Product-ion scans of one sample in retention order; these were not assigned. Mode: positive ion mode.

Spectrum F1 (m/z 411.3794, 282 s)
MZ  rel_int
411.383  100
394.236  14
393.367  17
351.038  7
217.017  57
195.044  12
150.032  5
150.025  9
149.021  8
127.112  15
116.964  2
109.103  58
101.062  3
99.117  3
74.098  3
74.059  4
71.089  2
57.076  2

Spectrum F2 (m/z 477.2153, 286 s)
MZ  rel_int
417.158  100
361.097  36
335.177  57
305.038  14
279.114  34
271.208  21
243.175  6
223.053  20
215.142  13
213.166  5
193.041  4
159.081  6

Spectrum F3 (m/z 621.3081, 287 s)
MZ  rel_int
621.306  100
565.246  36
509.183  54
453.122  18
433.153  5
397.059  3
335.177  11
279.115  11
271.206  8
223.052  10
215.143  3

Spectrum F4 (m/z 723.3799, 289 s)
MZ  rel_int
714.569  9
624.301  6
622.311  100
621.306  18
510.175  4
184.074  15
103.088  24
102.092  11
100.116  4

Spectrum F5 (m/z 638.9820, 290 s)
MZ  rel_int
622.312  55
621.305  100
566.248  11
565.245  45
510.186  14
509.183  70
454.124  3
453.121  21
397.059  4
335.177  13
279.114  13
271.205  8
223.052  13
215.143  3

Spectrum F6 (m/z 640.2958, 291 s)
MZ  rel_int
623.312  100
622.310  14
567.252  24
566.248  8
511.189  24
510.186  17
509.181  3
455.127  5
454.125  5
336.179  3

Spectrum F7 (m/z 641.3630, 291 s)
MZ  rel_int
624.317  100
623.313  9
568.254  13
567.249  5
512.191  14
511.187  11

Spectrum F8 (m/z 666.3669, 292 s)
MZ  rel_int
666.365  98
621.308  100
565.245  8
509.183  11

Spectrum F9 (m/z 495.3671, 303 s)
MZ  rel_int
495.366  73
419.348  100
392.999  3
390.982  3
374.988  4
268.872  3
169.049  3
153.055  17
125.061  11

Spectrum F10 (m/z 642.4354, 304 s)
MZ  rel_int
642.431  48
625.406  100
625.308  5
505.351  8
385.294  6
105.071  12

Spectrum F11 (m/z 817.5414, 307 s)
MZ  rel_int
817.542  100
800.518  24
782.507  1
744.455  18
688.395  34
632.332  12
582.352  9
576.264  2
526.289  10
470.230  12
364.188  5
346.177  1
308.124  3
235.172  1
219.175  30
195.036  2
179.108  16
163.113  5

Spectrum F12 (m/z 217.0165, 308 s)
MZ  rel_int
217.019  100
173.083  8
157.022  2
155.074  3
98.976  10

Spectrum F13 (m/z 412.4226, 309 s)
MZ  rel_int
412.426  30
395.390  18
395.340  9
395.262  40
395.229  13
371.162  26
352.045  13
311.015  4
293.005  35
250.996  7
232.976  10
203.132  3
149.023  14
117.092  19
87.043  5
59.064  100

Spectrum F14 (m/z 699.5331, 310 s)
MZ  rel_int
699.530  100
640.458  7
639.456  7
520.371  9
519.361  2
516.459  8
386.299  6
385.299  15
240.244  1
239.233  4
184.073  25
119.088  13

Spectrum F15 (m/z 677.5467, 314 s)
MZ  rel_int
677.547  100
659.539  1
186.078  5
185.077  11
184.074  35

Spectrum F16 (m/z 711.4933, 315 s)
MZ  rel_int
711.488  100
697.522  8
638.433  8
614.483  2
514.461  11
59.064  6

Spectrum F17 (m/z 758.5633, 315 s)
MZ  rel_int
758.563  100
756.115  2
698.525  36
697.527  3
697.503  2
639.451  9
638.450  1
515.468  2
184.074  16

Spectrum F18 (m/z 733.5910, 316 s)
MZ  rel_int
733.595  14
675.541  100
184.074  22

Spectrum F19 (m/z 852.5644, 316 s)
MZ  rel_int
835.526  10
575.501  100

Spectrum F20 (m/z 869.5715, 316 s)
MZ  rel_int
869.573  17
675.541  100
184.074  17

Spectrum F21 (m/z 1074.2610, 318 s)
MZ  rel_int
1074.276  84
1043.305  10
1043.279  6
776.478  5
776.460  4
713.485  4
698.531  10
698.507  6
697.523  100
697.468  4
681.546  6
675.544  4
638.439  7
514.469  5

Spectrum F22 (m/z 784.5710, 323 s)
MZ  rel_int
784.569  100
782.036  1
726.493  2
725.487  2
724.546  23
665.466  8
664.468  2
566.355  1
429.381  1
185.056  1
184.073  11

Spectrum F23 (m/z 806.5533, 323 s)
MZ  rel_int
806.556  100
748.581  1
748.542  3
748.511  1
731.473  1
724.553  6
723.540  1
693.467  1
690.473  3
689.459  1
665.471  1
661.464  15
650.464  1
650.433  3
621.424  1
606.412  2
537.351  1
537.340  1
354.123  1
341.127  1
222.092  1
184.072  15

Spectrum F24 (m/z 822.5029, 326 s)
MZ  rel_int
822.501  100
770.530  1
766.440  1
763.478  1
763.430  1
740.540  2
739.498  2
724.579  2
724.539  16
723.539  4
720.537  1
702.548  1
701.562  1
701.549  1
684.240  1
665.468  4
639.524  1
586.316  1
325.154  1
220.177  1
219.170  1
184.074  7

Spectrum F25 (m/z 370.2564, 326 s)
MZ  rel_int
370.259  100
361.251  24
353.341  7
353.250  3
325.327  4
262.248  10
240.036  1
180.952  2
162.946  13
136.933  4
93.073  3
86.101  4
71.078  3

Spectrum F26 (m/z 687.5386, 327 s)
MZ  rel_int
687.533  100
223.081  2
195.037  20
184.073  40

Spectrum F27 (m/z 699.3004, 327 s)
MZ  rel_int
654.438  100
653.445  41
653.423  7
640.483  14
640.447  51
638.432  20
516.491  18
184.075  11
120.090  40
119.087  75

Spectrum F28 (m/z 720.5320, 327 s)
MZ  rel_int
720.528  100
690.991  12
680.425  4
621.348  92
500.494  3
500.472  5
262.254  3
184.072  4
100.112  4

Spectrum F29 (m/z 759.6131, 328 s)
MZ  rel_int
701.551  100
683.538  3
184.073  41

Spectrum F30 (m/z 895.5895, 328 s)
MZ  rel_int
895.578  13
723.542  5
701.554  100
184.074  21

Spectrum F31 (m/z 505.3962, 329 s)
MZ  rel_int
505.399  100
488.376  11
470.378  14
432.268  8
427.357  5
391.343  8
59.063  71

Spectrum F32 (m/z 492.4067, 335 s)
MZ  rel_int
475.298  24
447.346  32
429.371  100
419.235  19
363.168  26
307.105  9
251.041  5
165.091  10
163.111  4
149.022  5

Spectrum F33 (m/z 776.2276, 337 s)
MZ  rel_int
776.234  100
741.222  2
741.187  10
717.447  5
593.469  3
519.135  5
503.108  16
445.121  24
429.088  17
415.039  5
389.113  2
371.102  39
359.045  2
355.067  41
341.019  14
299.064  3
297.081  5
281.050  12
267.002  4
223.062  6
185.079  4
184.074  42

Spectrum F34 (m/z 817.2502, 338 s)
MZ  rel_int
817.253  100
800.496  9
800.476  2
765.035  3
759.574  8
758.558  2
744.501  3
711.546  10
632.337  2
470.240  3
362.176  1
318.180  4
234.194  4
233.187  1
220.173  2
219.175  18
203.148  2
196.041  4
195.037  4
184.075  5
179.109  9
59.062  8

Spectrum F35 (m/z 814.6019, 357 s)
MZ  rel_int
814.605  17
756.552  100
184.074  11

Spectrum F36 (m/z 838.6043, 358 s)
MZ  rel_int
838.603  18
780.551  100
184.074  12

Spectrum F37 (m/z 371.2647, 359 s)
MZ  rel_int
371.263  100
362.262  47
354.372  8
353.067  5
274.264  4
268.254  15
264.267  26
248.146  3
239.138  5
222.022  10
195.040  13
180.965  4
162.946  27
118.923  5
116.969  5
104.114  3
101.062  3
86.100  4
79.062  2

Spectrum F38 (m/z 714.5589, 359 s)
MZ  rel_int
714.558  36
703.573  100
666.483  24
573.485  20
542.488  26
520.508  11
184.074  29

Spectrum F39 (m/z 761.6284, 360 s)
MZ  rel_int
761.619  14
703.572  100
184.074  25

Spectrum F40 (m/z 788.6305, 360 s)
MZ  rel_int
788.620  100
770.609  1
730.536  11
647.500  3
184.073  17

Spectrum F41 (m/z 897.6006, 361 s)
MZ  rel_int
897.602  17
703.572  100
184.074  16

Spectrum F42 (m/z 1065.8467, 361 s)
MZ  rel_int
1065.838  32
726.559  5
725.555  68
704.573  10
703.572  100
666.474  27
542.499  5
184.074  15

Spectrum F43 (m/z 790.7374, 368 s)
MZ  rel_int
782.567  10
780.560  5
731.460  4
649.522  5
607.464  3
404.390  35
369.352  100
184.074  10

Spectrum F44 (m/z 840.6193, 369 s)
MZ  rel_int
840.616  19
782.566  100
184.074  12

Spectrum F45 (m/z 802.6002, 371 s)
MZ  rel_int
744.551  100
743.461  7
619.467  8
220.178  4
219.176  9
184.074  16

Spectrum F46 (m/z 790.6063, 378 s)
MZ  rel_int
756.550  3
732.551  100
369.352  3
184.073  22

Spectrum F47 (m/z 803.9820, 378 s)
MZ  rel_int
784.572  20
783.568  100
782.565  92
745.564  5
185.076  6
184.074  60

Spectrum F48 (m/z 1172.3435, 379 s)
MZ  rel_int
1172.328  100
828.553  10
807.567  10
806.596  9
806.563  46
805.566  8
804.551  53
784.559  6
783.563  13
782.561  57
780.545  31
770.572  6
758.573  18
756.558  5
755.530  6
745.564  6
744.565  5
732.548  7
732.515  6
720.559  6
718.590  14
184.073  17

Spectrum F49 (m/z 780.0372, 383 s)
MZ  rel_int
760.572  38
759.570  100
758.568  79
185.077  6
184.074  62

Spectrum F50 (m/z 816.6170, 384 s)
MZ  rel_int
816.620  16
758.570  100
184.074  13

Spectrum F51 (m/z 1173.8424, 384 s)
MZ  rel_int
1173.836  40
831.571  9
830.570  9
830.543  8
829.547  4
828.561  4
809.592  7
807.570  35
806.566  70
806.525  6
804.558  4
796.575  3
784.573  9
783.576  52
782.567  100
781.550  17
780.556  30
760.562  9
759.573  52
758.570  98
732.573  4
184.075  17

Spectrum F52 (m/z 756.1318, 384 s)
MZ  rel_int
734.565  11
682.852  7
185.081  6
184.075  100
86.099  4

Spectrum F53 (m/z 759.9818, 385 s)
MZ  rel_int
757.137  13
497.344  3
185.077  37
184.963  5
184.074  100
125.001  10
86.099  4

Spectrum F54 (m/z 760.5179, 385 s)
MZ  rel_int
758.131  10
186.079  24
185.077  50
184.074  100
125.001  5

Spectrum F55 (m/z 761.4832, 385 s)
MZ  rel_int
759.133  4
187.082  3
186.079  27
185.077  39
184.074  100

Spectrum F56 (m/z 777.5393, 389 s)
MZ  rel_int
777.541  100
775.029  1
772.524  1
761.558  1
760.573  2
759.590  1
759.561  2
758.565  10
737.444  3
664.263  1
649.422  5
637.419  2
575.505  4
521.294  1
502.331  11
490.294  1
478.330  9
443.252  1
184.074  3

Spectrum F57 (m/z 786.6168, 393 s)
MZ  rel_int
784.067  7
186.079  15
185.077  39
184.074  100

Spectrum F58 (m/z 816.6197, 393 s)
MZ  rel_int
816.618  17
758.569  100
184.074  12

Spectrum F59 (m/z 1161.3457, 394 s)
MZ  rel_int
1161.337  42
806.563  37
784.579  67
783.574  7
782.574  7
782.550  4
781.545  4
780.550  55
759.573  12
758.566  100
747.568  5
747.498  4
746.565  36
184.073  10

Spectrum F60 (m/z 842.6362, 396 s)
MZ  rel_int
842.635  15
784.583  100
184.074  11

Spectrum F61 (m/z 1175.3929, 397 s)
MZ  rel_int
809.591  4
808.579  46
807.567  12
806.561  14
786.588  9
785.584  35
784.582  100
782.563  20
781.552  6
780.550  7
773.588  5
772.582  8
760.562  3
759.568  14
758.566  54
747.566  7
746.567  10
184.073  12

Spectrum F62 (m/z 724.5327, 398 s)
MZ  rel_int
724.523  100
707.494  2
707.439  3
683.236  1
651.383  1
647.262  1
583.508  18
484.277  2
460.282  1
458.259  2
441.237  1
390.275  7
388.263  8
364.259  7
363.296  3
362.247  1
361.275  15
337.273  17
335.257  8
266.283  1
253.117  1
109.102  1

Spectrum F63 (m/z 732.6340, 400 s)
MZ  rel_int
730.257  3
714.596  6
185.077  24
184.074  100

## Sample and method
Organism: Homo sapiens
Treatment: aromatase inhibitor therapy
Time: 3 months
Material: serum
Method: positive mode
Clinical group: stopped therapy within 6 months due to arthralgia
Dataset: Metabolomics Workbench ST000695 - GNPS - Pilot metabolomics study of aromatase inhibitor associated arthralgias
Keywords: Metabolomics Workbench, ST000695, MS analysis
Repository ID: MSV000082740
